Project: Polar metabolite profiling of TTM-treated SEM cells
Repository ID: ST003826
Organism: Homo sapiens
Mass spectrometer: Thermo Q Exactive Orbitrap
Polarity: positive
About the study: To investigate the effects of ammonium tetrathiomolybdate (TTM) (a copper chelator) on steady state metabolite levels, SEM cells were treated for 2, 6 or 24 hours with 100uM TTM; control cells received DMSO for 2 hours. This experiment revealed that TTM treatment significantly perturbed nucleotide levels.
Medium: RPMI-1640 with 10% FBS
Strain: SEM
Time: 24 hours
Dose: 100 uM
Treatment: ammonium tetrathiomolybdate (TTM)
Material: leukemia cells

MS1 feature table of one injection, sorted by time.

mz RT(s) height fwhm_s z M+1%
128.144 6 3.5e5 17 - -
126.128 6 3.3e5 13 - -
124.112 6 1.4e5 17 - -
140.144 8 1.7e5 17 - -
114.128 8 1.1e5 18 - -
98.072 23 2.9e5 5 - -
238.200 47 4.8e5 79 - -
209.014 57 1.1e5 74 - -
199.181 59 4.3e5 69 - -
214.984 61 8.7e4 46 - -
193.003 67 1.8e5 74 - -
154.991 69 1.1e5 24 - -
156.991 69 7.7e4 66 - -
207.018 75 2.6e5 77 - -
182.191 75 1.5e5 53 - -
909.548 79 1.3e5 5 - -
887.565 81 8.2e5 12 1 55
814.562 81 6.5e5 12 - -
943.422 81 5.3e5 9 1 74
385.274 81 4.6e5 10 - -
885.549 81 4.4e5 8 1 68
625.520 81 3.8e5 12 1 45
884.545 81 3.5e5 12 - -
817.580 81 2.7e5 7 - -
804.580 81 2.4e5 7 - -
959.399 81 2.2e5 6 - -
629.551 82 8.6e5 9 1 48
880.592 82 7.0e5 18 1 49
812.546 82 6.9e5 16 1 49
762.530 82 6.1e5 15 1 47
930.427 82 3.7e5 7 1 81
339.290 82 3.6e5 21 - -
774.543 82 3.5e5 22 1 68
864.576 82 3.2e5 22 - -
577.520 82 3.1e5 10 - -
928.592 82 3.0e5 12 - -
601.520 82 2.2e5 7 - -
810.529 82 1.8e5 5 - -
932.623 82 1.7e5 6 - -
902.577 83 8.9e5 13 1 46
536.505 83 7.1e5 12 1 40
889.580 83 4.3e5 16 1 47
610.185 83 3.4e5 14 - -
930.608 83 3.3e5 12 - -
719.347 83 3.0e5 9 - -
868.652 83 3.0e5 17 - -
575.505 83 2.6e5 9 - -
449.338 83 2.2e5 10 - -
842.589 83 2.2e5 8 - -
594.559 83 1.9e5 6 - -
818.606 84 7.9e5 18 1 58
648.630 84 7.8e5 35 - -
684.204 84 7.6e5 9 1 70
603.536 84 7.2e5 16 1 54
882.607 84 7.0e5 16 1 55
628.195 84 6.9e5 9 1 55
742.540 84 6.9e5 18 1 34
674.288 84 6.3e5 12 1 35
605.552 84 6.2e5 17 1 41
680.480 84 5.8e5 16 1 39
732.341 84 5.6e5 10 - -
902.396 84 5.0e5 9 1 77
554.177 84 4.9e5 15 1 42
776.233 84 3.9e5 12 1 69
850.251 84 3.6e5 9 - -
865.580 84 3.5e5 10 - -
708.513 84 3.5e5 8 - -
436.343 84 3.4e5 14 - -
815.565 84 3.4e5 14 - -
863.566 84 3.1e5 8 - -
740.560 84 2.9e5 18 - -
918.372 84 2.5e5 9 - -
518.495 84 2.5e5 15 - -
87.734 84 2.4e5 28 - -
566.552 84 2.4e5 14 - -
637.307 84 2.1e5 7 - -
84.731 84 1.8e5 8 - -
794.569 85 9.0e5 17 1 67
721.508 85 8.9e5 14 - -
87.624 85 8.9e5 25 - -
87.511 85 8.9e5 18 - -
796.585 85 8.5e5 17 1 51
717.563 85 8.5e5 22 - -
706.595 85 8.2e5 29 - -
84.285 85 8.1e5 17 - -
81.394 85 7.9e5 20 - -
804.553 85 7.8e5 14 1 54
654.333 85 7.3e5 12 1 49
702.540 85 7.1e5 35 - -
371.102 85 7.0e5 9 - -
561.391 85 6.8e5 16 1 29
84.619 85 6.6e5 26 - -
854.571 85 6.6e5 15 1 49
830.570 85 6.5e5 15 1 58
87.510 85 6.4e5 22 - -
663.455 85 6.4e5 13 - -
860.617 85 6.2e5 16 1 53
702.214 85 6.1e5 9 1 58
716.524 85 5.9e5 22 1 54
840.650 85 5.8e5 23 - -
577.386 85 5.7e5 15 - -
84.284 85 5.6e5 18 - -
81.393 85 5.5e5 22 - -
646.614 85 5.2e5 9 1 51
758.223 85 5.1e5 7 1 72
754.537 85 5.0e5 17 1 59
858.600 85 4.8e5 14 1 59
89.842 85 4.6e5 15 - -
764.559 85 4.5e5 16 - -
778.538 85 4.5e5 9 - -
87.735 85 4.2e5 26 - -
90.066 85 4.1e5 16 - -
682.364 85 3.9e5 9 - -
816.578 85 3.7e5 13 - -
84.397 85 3.6e5 17 - -
81.506 85 3.6e5 16 - -
864.639 85 3.3e5 21 - -
851.253 85 3.2e5 7 1 54
87.176 85 3.2e5 16 - -
684.556 85 3.2e5 17 - -
536.167 85 3.1e5 42 - -
89.841 85 3.1e5 16 - -
820.585 85 3.1e5 14 1 71
866.637 85 3.1e5 15 - -
463.131 85 3.0e5 14 - -
721.557 85 3.0e5 17 - -
802.632 85 2.9e5 28 - -
781.595 85 2.8e5 28 - -
384.773 85 2.7e5 14 - -
86.952 85 2.7e5 13 - -
878.574 85 2.7e5 14 - -
510.489 85 2.7e5 13 - -
441.272 85 2.7e5 31 - -
676.303 85 2.6e5 10 - -
738.544 85 2.6e5 33 - -
87.621 85 2.5e5 22 - -
741.527 85 2.5e5 10 - -
81.505 85 2.4e5 21 - -
512.417 85 2.4e5 23 - -
90.290 85 2.3e5 12 - -
90.065 85 2.2e5 14 - -
468.390 85 2.2e5 13 - -
570.459 85 2.1e5 17 - -
92.732 85 2.1e5 8 - -
82.955 85 2.0e5 10 - -
90.178 85 2.0e5 12 - -
591.405 85 2.0e5 10 - -
89.618 85 1.9e5 9 - -
78.285 85 1.9e5 13 - -
92.509 85 1.9e5 6 - -
89.953 85 1.8e5 6 - -
82.951 85 1.6e5 9 - -
83.617 85 1.5e5 10 - -
742.576 86 6.1e5 21 - -
764.523 86 5.0e5 18 1 41
690.542 86 4.6e5 22 - -
482.406 86 4.4e5 17 - -
223.064 86 4.0e5 14 - -
179.107 86 3.2e5 25 - -
369.352 86 3.0e5 17 - -
125.000 86 2.7e5 25 - -
519.333 86 2.7e5 18 - -
729.593 86 2.6e5 25 - -
822.601 86 2.6e5 18 - -
686.571 86 2.6e5 12 - -
638.573 86 2.4e5 13 - -
336.327 86 1.9e5 7 - -
611.185 86 1.8e5 9 - -
677.557 86 1.8e5 13 - -
297.083 88 3.2e5 18 - -
678.472 88 2.0e5 9 - -
841.651 89 3.1e5 25 - -
824.618 89 3.0e5 21 - -
764.600 89 3.0e5 24 - -
650.440 89 2.4e5 10 - -
777.560 90 6.5e5 21 - -
819.643 90 5.5e5 33 - -
338.342 90 4.9e5 15 - -
740.524 90 4.3e5 25 - -
211.181 90 4.3e5 93 - -
503.338 90 3.7e5 18 - -
736.578 90 3.7e5 25 - -
438.380 90 3.4e5 26 - -
749.586 90 3.1e5 22 - -
786.677 90 3.0e5 20 - -
401.208 90 2.9e5 20 - -
691.547 90 2.8e5 15 - -
733.589 90 2.0e5 13 - -
614.485 90 1.8e5 13 - -
576.412 90 1.6e5 9 - -
429.290 91 5.3e5 11 - -
842.665 91 2.7e5 33 - -
394.353 91 2.6e5 37 - -
717.593 91 2.3e5 20 - -
550.352 91 2.3e5 17 - -
731.607 92 9.0e5 24 - -
675.544 92 8.8e5 23 1 43
457.305 92 8.8e5 23 1 24
719.543 92 6.5e5 23 1 66
502.042 92 6.4e5 25 - -
466.176 92 6.2e5 15 - -
846.669 92 5.5e5 28 1 62
705.529 92 5.4e5 15 - -
780.590 92 5.4e5 28 - -
473.266 92 5.3e5 28 - -
470.070 92 5.0e5 15 - -
78.175 92 5.0e5 25 - -
446.994 92 4.7e5 9 - -
443.306 92 4.1e5 15 1 47
811.670 92 3.6e5 28 - -
87.622 92 3.6e5 33 - -
664.460 92 3.5e5 17 - -
286.202 92 3.2e5 16 - -
721.592 92 3.0e5 18 - -
540.531 92 2.9e5 15 - -
756.587 92 2.9e5 24 - -
765.562 92 2.8e5 15 - -
407.001 92 2.8e5 13 - -
449.150 92 2.6e5 18 - -
593.381 92 2.5e5 16 - -
425.011 92 2.4e5 7 - -
82.956 92 2.3e5 7 - -
676.455 92 2.2e5 10 - -
400.255 92 2.2e5 13 - -
826.633 92 2.0e5 24 - -
515.037 92 2.0e5 10 - -
556.443 92 2.0e5 15 - -
291.253 92 1.9e5 33 - -
508.305 92 1.8e5 18 - -
712.528 92 1.8e5 9 - -
505.413 92 1.5e5 6 - -
730.575 93 7.3e5 36 1 44
352.161 93 6.2e5 15 - -
361.185 93 6.0e5 26 - -
728.559 93 5.9e5 28 1 49
689.559 93 5.8e5 17 - -
692.559 93 4.2e5 17 1 42
415.274 93 3.4e5 10 - -
78.173 93 3.4e5 25 - -
388.213 93 3.4e5 29 - -
526.433 93 3.4e5 28 - -
380.192 93 2.7e5 11 - -
800.652 93 2.7e5 15 - -
870.997 93 2.5e5 11 - -
776.611 93 2.5e5 9 - -
664.530 93 2.4e5 20 - -
743.579 93 2.4e5 20 - -
606.555 93 2.3e5 6 - -
424.364 93 2.2e5 43 - -
700.529 93 2.2e5 18 - -
342.239 93 2.0e5 18 - -
462.968 93 1.9e5 6 - -
521.361 93 1.7e5 8 - -
449.350 94 8.4e5 13 1 30
373.176 94 7.2e5 23 - -
343.155 94 5.5e5 18 - -
502.294 94 4.7e5 25 1 28
411.286 94 4.3e5 20 - -
125.096 94 3.1e5 17 - -
123.081 94 3.0e5 46 - -
525.376 94 2.8e5 28 - -
387.194 94 2.8e5 22 - -
207.175 94 2.4e5 17 - -
353.233 94 2.4e5 13 - -
383.218 94 2.2e5 59 - -
393.188 94 2.0e5 10 - -
450.308 94 1.5e5 10 - -
118.065 96 7.8e5 29 - -
356.244 96 5.7e5 15 - -
445.247 96 4.8e5 23 - -
153.091 96 4.2e5 25 - -
319.227 96 2.3e5 22 - -
522.357 97 9.1e5 24 1 32
253.180 97 7.5e5 24 - -
530.290 97 7.0e5 22 - -
395.293 97 5.8e5 29 - -
369.239 97 5.5e5 15 - -
105.034 97 4.9e5 23 - -
284.186 97 2.9e5 24 - -
384.296 97 2.7e5 23 - -
209.154 97 2.6e5 29 - -
314.233 97 2.5e5 23 - -
549.979 97 1.6e5 5 - -
183.102 97 1.5e5 8 - -
239.128 98 6.0e5 17 - -
509.324 98 2.4e5 18 - -
497.344 98 2.1e5 22 - -
260.165 98 2.1e5 26 - -
337.104 98 2.0e5 27 - -
195.102 99 6.5e5 21 - -
243.183 99 3.9e5 25 - -
109.101 99 3.2e5 48 - -
181.086 99 2.5e5 20 - -
468.391 99 2.4e5 6 - -
167.107 99 2.2e5 23 - -
101.060 99 2.2e5 30 - -
193.159 99 1.9e5 39 - -
544.341 99 1.8e5 15 - -
205.159 100 5.2e5 17 - -
270.179 100 3.6e5 18 - -
229.200 100 3.0e5 54 - -
318.192 100 2.0e5 22 - -
195.138 100 1.8e5 25 - -
269.139 100 1.8e5 20 - -
313.176 100 1.6e5 52 - -
300.217 100 1.5e5 10 - -
309.228 101 9.1e5 40 1 18
237.149 101 6.7e5 16 - -
267.160 101 6.6e5 23 - -
327.228 101 4.8e5 22 - -
368.265 101 2.6e5 23 - -
283.154 101 2.5e5 22 - -
330.228 101 2.2e5 29 - -
141.139 101 1.9e5 8 - -
209.118 101 1.2e5 12 - -
266.176 103 7.3e5 25 - -
181.123 103 4.4e5 25 - -
649.634 103 3.7e5 18 - -
253.144 103 3.4e5 21 - -
293.197 103 2.9e5 24 - -
326.254 103 2.5e5 28 - -
197.118 103 2.5e5 22 - -
288.181 103 2.3e5 12 - -
367.133 103 2.0e5 10 - -
228.160 103 2.0e5 35 - -
249.149 103 1.9e5 12 - -
591.405 103 1.9e5 50 - -
482.326 103 1.9e5 24 - -
268.191 103 1.9e5 28 - -
415.212 103 1.8e5 32 - -
192.139 103 1.8e5 25 - -
354.286 103 1.4e5 8 - -
211.097 104 2.1e5 13 - -
520.335 104 2.0e5 14 - -
277.201 104 1.9e5 36 - -
496.342 105 6.7e5 24 - -
343.223 105 4.2e5 27 - -
285.170 105 4.1e5 29 - -
266.076 105 3.9e5 28 - -
316.212 105 2.9e5 20 - -
239.165 105 2.7e5 31 - -
346.223 105 1.9e5 27 - -
185.165 105 1.7e5 41 - -
473.085 105 1.6e5 28 - -
817.652 105 1.6e5 16 - -
494.326 105 1.6e5 24 - -
255.160 106 2.2e5 20 - -
250.180 106 1.6e5 17 - -
211.170 106 1.6e5 37 - -
223.170 107 1.7e5 21 - -
476.308 108 3.3e5 18 - -
226.160 108 1.8e5 90 - -
432.281 109 3.4e5 27 - -
114.038 109 1.6e5 25 - -
343.296 111 2.5e5 31 - -
208.170 111 1.8e5 30 - -
175.123 111 1.7e5 72 - -
159.150 111 1.4e5 10 - -
365.208 111 1.3e5 60 - -
220.134 111 1.2e5 12 - -
269.186 112 2.0e5 31 - -
501.117 112 1.9e5 30 - -
972.737 112 1.8e5 31 - -
870.998 112 1.7e5 10 - -
183.102 112 1.5e5 34 - -
155.107 113 2.0e5 105 - -
193.002 113 1.6e5 16 - -
570.459 113 1.6e5 46 - -
222.149 113 1.5e5 29 - -
436.343 113 1.4e5 60 - -
487.101 113 1.4e5 13 - -
213.149 113 1.2e5 13 - -
309.127 114 4.3e5 28 - -
237.170 114 3.6e5 98 - -
286.249 114 2.9e5 53 - -
274.275 114 1.5e5 82 - -
466.330 114 1.3e5 12 - -
198.186 115 1.6e5 28 - -
136.062 115 1.4e5 36 - -
139.076 115 1.1e5 10 - -
149.118 116 1.2e5 17 - -
279.094 116 1.2e5 15 - -
378.988 119 2.9e5 28 - -
265.082 119 2.5e5 28 - -
356.015 119 2.2e5 29 - -
227.184 119 2.0e5 29 - -
163.133 119 1.8e5 38 - -
549.979 119 1.4e5 13 - -
206.155 119 1.1e5 10 - -
732.611 119 1.1e5 10 - -
294.228 119 9.1e4 9 - -
357.089 120 3.4e5 31 - -
245.195 120 1.1e5 14 - -
217.108 120 1.1e5 12 - -
234.149 120 1.0e5 6 - -
252.160 121 1.6e5 59 - -
403.306 121 1.0e5 16 - -
207.150 122 1.8e5 27 - -
354.285 122 1.5e5 5 - -
532.086 122 1.1e5 9 - -
